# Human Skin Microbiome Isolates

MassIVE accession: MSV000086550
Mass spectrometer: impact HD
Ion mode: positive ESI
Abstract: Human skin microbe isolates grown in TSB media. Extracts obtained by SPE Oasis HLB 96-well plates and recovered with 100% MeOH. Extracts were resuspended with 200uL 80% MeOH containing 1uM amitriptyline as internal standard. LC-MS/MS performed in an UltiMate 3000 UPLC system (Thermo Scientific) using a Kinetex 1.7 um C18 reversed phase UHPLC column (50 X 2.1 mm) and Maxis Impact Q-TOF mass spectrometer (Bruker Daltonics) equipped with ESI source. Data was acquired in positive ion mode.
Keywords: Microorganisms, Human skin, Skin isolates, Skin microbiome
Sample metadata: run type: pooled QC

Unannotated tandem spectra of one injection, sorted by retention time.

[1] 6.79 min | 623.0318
High, > 20 %: 393.963; 455.982; 475.990; 477.985; 540.004; 558.015; 623.032. Mid, 5–20 %: 289.930; 331.944; 351.950; 413.970; 415.966; 457.978; 541.006. Low, ≤ 5 %: 269.922; 287.934; 291.926; 353.948; 373.957; 395.959.

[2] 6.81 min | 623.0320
High, > 20 %: 393.963; 455.983; 475.989; 477.985; 540.004; 558.017; 623.032. Mid, 5–20 %: 289.930; 329.947; 331.944; 351.951; 413.971; 415.965; 457.981; 541.007. Low, ≤ 5 %: 125.965; 269.924; 287.935; 290.915; 291.926; 311.936; 333.939; 353.948; 373.956; 395.961.

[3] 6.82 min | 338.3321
High, > 20 %: 83.052; 95.054; 97.070; 121.074; 135.090; 336.110; 338.336. Mid, 5–20 %: 69.035; 81.036; 86.028; 93.040; 97.033; 100.047; 107.055; 109.074; 111.050; 111.089; 114.063; 125.068; 128.078; 139.086; 142.096; 149.109; 177.142; 256.251; 303.294; 308.080; 321.304.

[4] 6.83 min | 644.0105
High, > 20 %: 255.219; 283.249; 284.254; 311.285; 640.591. Mid, 5–20 %: 312.287; 523.471; 545.445; 641.592; 644.006. Low, ≤ 5 %: 242.834; 256.220; 524.471.

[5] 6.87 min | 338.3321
High, > 20 %: 336.109. Mid, 5–20 %: 69.036; 81.036; 83.053; 86.028; 93.040; 95.055; 97.035; 97.070; 107.055; 109.071; 110.072; 111.052; 111.086; 114.062; 121.072; 135.091; 149.109; 256.249; 296.321; 308.073; 338.332. Low, ≤ 5 %: 100.046; 125.072; 198.165; 303.291.

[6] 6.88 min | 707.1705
High, > 20 %: 707.169. Mid, 5–20 %: 537.485. Low, ≤ 5 %: 194.982; 223.045; 224.046; 225.024; 284.997; 286.000; 286.995; 299.052; 300.048; 301.050; 343.004; 355.058; 356.059; 357.058; 359.015; 360.021; 361.009; 374.081; 429.079; 431.085; 523.457; 538.491; 705.499.

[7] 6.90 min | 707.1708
High, > 20 %: 707.171. Low, ≤ 5 %: 73.012; 194.982; 223.048; 225.043; 281.038; 283.033; 284.998; 285.998; 286.993; 297.071; 299.048; 300.052; 301.047; 342.003; 343.006; 355.060; 356.064; 357.059; 358.063; 359.020; 361.017; 373.095; 429.085; 431.080; 523.469; 537.488; 538.494.

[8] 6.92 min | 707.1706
High, > 20 %: 707.170. Low, ≤ 5 %: 91.026; 194.982; 223.045; 225.041; 227.024; 284.996; 285.995; 286.991; 297.070; 299.053; 300.050; 301.049; 355.060; 356.061; 357.059; 358.063; 359.021; 360.020; 361.018; 362.019; 371.092; 373.087; 374.090; 429.083; 430.079; 431.081; 537.484.

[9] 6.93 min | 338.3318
High, > 20 %: 336.109. Mid, 5–20 %: 82.911; 83.054; 100.045; 121.072; 128.079; 135.091; 153.103; 163.124; 198.163; 256.252; 303.292; 338.330.

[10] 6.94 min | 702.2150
High, > 20 %: 223.046; 284.996; 299.050; 355.061; 356.061; 359.019; 371.091; 429.082. Mid, 5–20 %: 73.012; 149.020; 167.033; 194.983; 224.046; 225.028; 266.985; 281.038; 285.998; 286.996; 297.070; 300.051; 341.007; 357.059; 360.022; 361.016; 372.094; 373.082; 430.084; 431.080.

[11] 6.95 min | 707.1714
High, > 20 %: 707.170. Low, ≤ 5 %: 194.983; 223.046; 224.047; 225.036; 227.019; 266.987; 282.034; 284.997; 286.994; 299.052; 300.051; 301.047; 341.007; 343.004; 355.060; 356.065; 357.060; 358.059; 359.017; 360.019; 361.016; 362.021; 372.092; 373.091; 429.084; 431.084; 537.481.

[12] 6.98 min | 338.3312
High, > 20 %: 336.110. Mid, 5–20 %: 97.033; 97.074; 109.073; 111.051; 114.065; 114.101; 235.112; 308.077. Low, ≤ 5 %: 149.106; 303.290.

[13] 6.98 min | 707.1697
High, > 20 %: 537.490; 707.170. Mid, 5–20 %: 194.982; 357.057; 523.467; 538.486; 705.612. Low, ≤ 5 %: 97.071; 300.049; 355.062.

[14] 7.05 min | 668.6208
High, > 20 %: 283.250; 284.253; 311.285; 312.286; 668.620. Mid, 5–20 %: 285.254; 573.478. Low, ≤ 5 %: 184.865; 297.266; 551.509; 665.411; 666.603.

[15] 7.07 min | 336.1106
High, > 20 %: 336.110. Mid, 5–20 %: 149.109; 184.869; 256.245; 308.079. Low, ≤ 5 %: 97.032.

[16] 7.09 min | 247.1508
High, > 20 %: 124.060; 148.062. Mid, 5–20 %: 107.030; 125.062; 154.048; 165.091. Low, ≤ 5 %: 83.028; 98.029; 120.053; 172.088; 189.092.

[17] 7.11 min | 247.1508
High, > 20 %: 124.060; 148.063. Mid, 5–20 %: 107.031; 165.090. Low, ≤ 5 %: 65.998; 83.027; 120.053; 125.064; 149.059; 154.050; 172.094; 189.092.

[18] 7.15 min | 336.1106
High, > 20 %: 336.109. Mid, 5–20 %: 91.022; 95.052; 97.070; 256.248; 308.075. Low, ≤ 5 %: 85.070.

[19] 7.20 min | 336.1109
High, > 20 %: 336.110. Mid, 5–20 %: 83.056; 135.089; 256.247; 308.077. Low, ≤ 5 %: 80.914; 97.071.

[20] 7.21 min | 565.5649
High, > 20 %: 282.267; 283.268; 299.296; 310.299; 311.301; 327.327. Mid, 5–20 %: 281.283; 284.275; 309.318; 312.310; 328.325; 565.562. Low, ≤ 5 %: 95.055; 233.111; 300.298; 563.375; 563.534.

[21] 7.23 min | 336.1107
High, > 20 %: 336.111. Mid, 5–20 %: 95.054; 256.249; 308.078. Low, ≤ 5 %: 135.091.

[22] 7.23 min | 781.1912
High, > 20 %: 781.190. Mid, 5–20 %: 184.053; 223.045; 299.051; 355.059; 356.061; 357.058. Low, ≤ 5 %: 224.049; 225.023; 225.043; 268.977; 281.037; 285.001; 286.001; 286.994; 300.046; 301.047; 358.060; 359.023; 360.021; 361.016; 371.087; 372.093; 373.087; 374.089; 416.020; 430.079; 431.078.

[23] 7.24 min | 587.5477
High, > 20 %: 587.548. Mid, 5–20 %: 558.013; 585.472. Low, ≤ 5 %: 233.137; 437.188; 438.197; 476.000; 559.021; 586.048.

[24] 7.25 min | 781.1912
High, > 20 %: 781.191. Mid, 5–20 %: 355.061; 356.059; 357.060. Low, ≤ 5 %: 149.022; 167.032; 184.052; 223.045; 225.027; 268.981; 281.039; 282.038; 284.999; 285.995; 286.994; 299.048; 300.051; 301.048; 358.058; 359.020; 359.066; 360.021; 361.013; 371.090; 372.091; 373.090; 429.081; 431.083.

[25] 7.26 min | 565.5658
High, > 20 %: 281.281; 282.267; 283.270; 309.313; 310.298; 311.301; 327.326. Mid, 5–20 %: 284.279; 299.293; 300.299; 328.326; 565.569. Low, ≤ 5 %: 184.868; 233.105; 251.108; 312.304; 562.404; 563.373.

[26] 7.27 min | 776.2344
High, > 20 %: 223.045; 299.049; 355.061; 356.061; 357.059; 359.019; 371.091; 429.082. Mid, 5–20 %: 149.021; 167.032; 224.045; 225.026; 239.077; 281.038; 284.997; 285.994; 300.050; 301.046; 341.009; 360.018; 361.021; 372.092; 373.086; 415.031; 430.087; 431.087; 445.118; 446.114.

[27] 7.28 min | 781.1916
High, > 20 %: 781.191. Mid, 5–20 %: 299.050; 355.060; 356.061; 357.060; 359.019. Low, ≤ 5 %: 73.011; 167.033; 184.054; 223.048; 224.050; 225.029; 281.033; 284.996; 285.999; 298.072; 300.049; 301.044; 358.056; 360.022; 361.019; 362.014; 371.092; 372.098; 373.089; 429.081; 430.082; 431.083.

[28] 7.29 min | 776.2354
High, > 20 %: 223.047; 284.997; 299.050; 355.061; 356.061; 357.057; 359.020; 371.092; 429.082. Mid, 5–20 %: 73.012; 149.022; 167.033; 224.047; 225.025; 226.025; 266.982; 281.038; 297.072; 300.053; 301.049; 341.012; 360.020; 361.012; 372.091; 415.025; 430.086; 431.083; 445.114.

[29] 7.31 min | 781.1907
High, > 20 %: 781.190. Mid, 5–20 %: 285.000; 355.058; 356.059; 357.059; 360.019. Low, ≤ 5 %: 167.035; 184.056; 223.048; 224.046; 225.026; 226.037; 282.038; 286.995; 299.054; 300.051; 301.051; 342.009; 343.008; 358.055; 359.018; 361.023; 371.093; 372.087; 373.094; 429.080; 430.083; 431.087.

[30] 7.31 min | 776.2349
High, > 20 %: 223.048; 225.024; 284.996; 299.051; 355.061; 356.061; 357.058; 359.021; 371.093; 429.081. Mid, 5–20 %: 91.026; 167.032; 194.980; 224.047; 281.034; 282.045; 286.996; 297.071; 300.045; 301.056; 341.004; 360.022; 361.016; 372.094; 373.084; 430.087; 445.116; 603.539.

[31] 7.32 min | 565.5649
High, > 20 %: 282.267; 283.271; 299.292; 310.299; 311.302; 327.326. Mid, 5–20 %: 281.280; 284.281; 309.316; 565.563. Low, ≤ 5 %: 123.014; 190.890; 300.295; 312.304; 328.330; 563.345.

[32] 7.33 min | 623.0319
High, > 20 %: 393.963; 475.989; 477.986; 540.004; 558.016; 623.031. Mid, 5–20 %: 289.930; 331.944; 351.951; 353.947; 413.971; 415.966; 455.983; 457.979; 541.006. Low, ≤ 5 %: 125.964; 269.922; 287.934; 290.915; 329.947; 333.939; 373.956; 395.958.

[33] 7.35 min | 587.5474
High, > 20 %: 587.548. Mid, 5–20 %: 437.193; 558.014. Low, ≤ 5 %: 211.085; 475.990; 585.435.

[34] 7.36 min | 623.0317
High, > 20 %: 393.963; 475.990; 477.986; 540.004; 558.016; 623.032. Mid, 5–20 %: 289.930; 331.944; 351.950; 353.948; 413.970; 415.965; 455.982; 457.979; 541.005. Low, ≤ 5 %: 125.964; 269.921; 290.915; 291.927; 329.946; 333.939; 373.955; 395.959; 478.985.

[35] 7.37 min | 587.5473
High, > 20 %: 587.546. Mid, 5–20 %: 558.015. Low, ≤ 5 %: 107.938; 226.933; 475.990; 585.297; 585.446.

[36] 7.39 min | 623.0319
High, > 20 %: 393.964; 455.982; 475.989; 477.985; 540.004; 558.015; 623.032. Mid, 5–20 %: 289.931; 331.944; 333.938; 351.951; 353.947; 373.957; 413.971; 415.966; 457.979; 541.007. Low, ≤ 5 %: 125.965; 287.934; 290.914; 291.926; 329.948; 349.955; 395.958; 478.985.

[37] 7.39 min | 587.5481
High, > 20 %: 587.548. Mid, 5–20 %: 558.017. Low, ≤ 5 %: 184.867; 437.184; 585.452; 585.500; 586.044.

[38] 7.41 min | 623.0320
High, > 20 %: 393.963; 455.983; 475.990; 477.985; 540.004; 558.015; 623.032. Mid, 5–20 %: 289.931; 331.944; 351.953; 413.970; 415.966; 457.980; 541.008. Low, ≤ 5 %: 125.964; 269.923; 290.914; 291.926; 329.947; 333.939; 353.946; 395.957; 559.019.

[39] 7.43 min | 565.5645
High, > 20 %: 282.266; 283.268; 299.293; 310.298; 311.301. Mid, 5–20 %: 281.285; 300.297; 309.315; 312.315; 327.328; 328.329; 565.565. Low, ≤ 5 %: 123.013; 158.943; 226.939; 284.282; 393.164.

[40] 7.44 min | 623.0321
High, > 20 %: 393.963; 455.981; 475.991; 477.985; 540.003; 558.015; 623.031. Mid, 5–20 %: 289.931; 331.943; 351.950; 413.970; 415.967; 457.980; 541.007. Low, ≤ 5 %: 125.964; 269.924; 287.935; 290.913; 291.927; 311.936; 329.948; 333.940; 353.946; 395.960; 559.017.

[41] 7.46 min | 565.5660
High, > 20 %: 282.266; 299.293; 310.299. Mid, 5–20 %: 281.283; 283.270; 284.277; 300.290; 309.317; 311.304; 327.329; 328.327. Low, ≤ 5 %: 312.304; 562.402; 563.319.

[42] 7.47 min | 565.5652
High, > 20 %: 282.266; 283.271; 310.299. Mid, 5–20 %: 281.279; 299.293; 309.316; 311.302; 327.325; 328.322; 565.567. Low, ≤ 5 %: 190.879; 284.281; 312.308; 563.377.

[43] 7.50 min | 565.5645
High, > 20 %: 282.266; 283.268; 299.294; 310.299; 327.328. Mid, 5–20 %: 281.281; 309.314; 311.304; 328.329. Low, ≤ 5 %: 90.946; 284.276; 300.297; 312.303; 397.140; 563.352.

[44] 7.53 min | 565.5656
High, > 20 %: 281.283; 282.266; 299.292; 310.300; 311.299. Mid, 5–20 %: 184.870; 283.272; 284.279; 309.314; 312.305; 327.324; 565.558. Low, ≤ 5 %: 300.297; 328.332; 562.433; 563.380.

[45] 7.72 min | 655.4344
High, > 20 %: 460.290; 461.294; 655.435. Mid, 5–20 %: 283.247; 311.284; 398.361; 445.266; 446.267; 462.295. Low, ≤ 5 %: 255.116; 269.233; 297.264; 417.233; 418.253; 478.304.

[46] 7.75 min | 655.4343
High, > 20 %: 445.265; 460.290; 461.295; 655.433. Mid, 5–20 %: 283.247; 311.285; 446.267. Low, ≤ 5 %: 228.134; 255.122; 297.270; 370.317; 417.227; 443.289; 462.296; 478.301.

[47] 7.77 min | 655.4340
High, > 20 %: 445.266; 460.290; 461.294; 655.433. Mid, 5–20 %: 446.269; 462.298. Low, ≤ 5 %: 255.125; 283.249; 311.282; 417.235; 443.285; 478.302.

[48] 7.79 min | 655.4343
High, > 20 %: 445.267; 460.290; 461.293; 655.435. Mid, 5–20 %: 446.271; 462.302. Low, ≤ 5 %: 255.123; 283.250; 284.259; 311.282; 417.230; 478.293.

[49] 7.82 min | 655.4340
High, > 20 %: 445.266; 460.291; 461.293; 655.434. Mid, 5–20 %: 255.121; 283.250; 297.269; 446.272; 462.296. Low, ≤ 5 %: 196.974; 269.229; 284.248; 311.283; 312.291; 417.236; 418.240; 443.291; 444.288; 447.280; 464.268; 559.474; 652.412.

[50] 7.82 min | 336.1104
High, > 20 %: 336.111. Mid, 5–20 %: 256.243; 308.078.

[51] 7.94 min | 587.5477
High, > 20 %: 587.548. Mid, 5–20 %: 80.914; 90.945; 216.904; 437.190; 558.017; 585.452. Low, ≤ 5 %: 584.310.
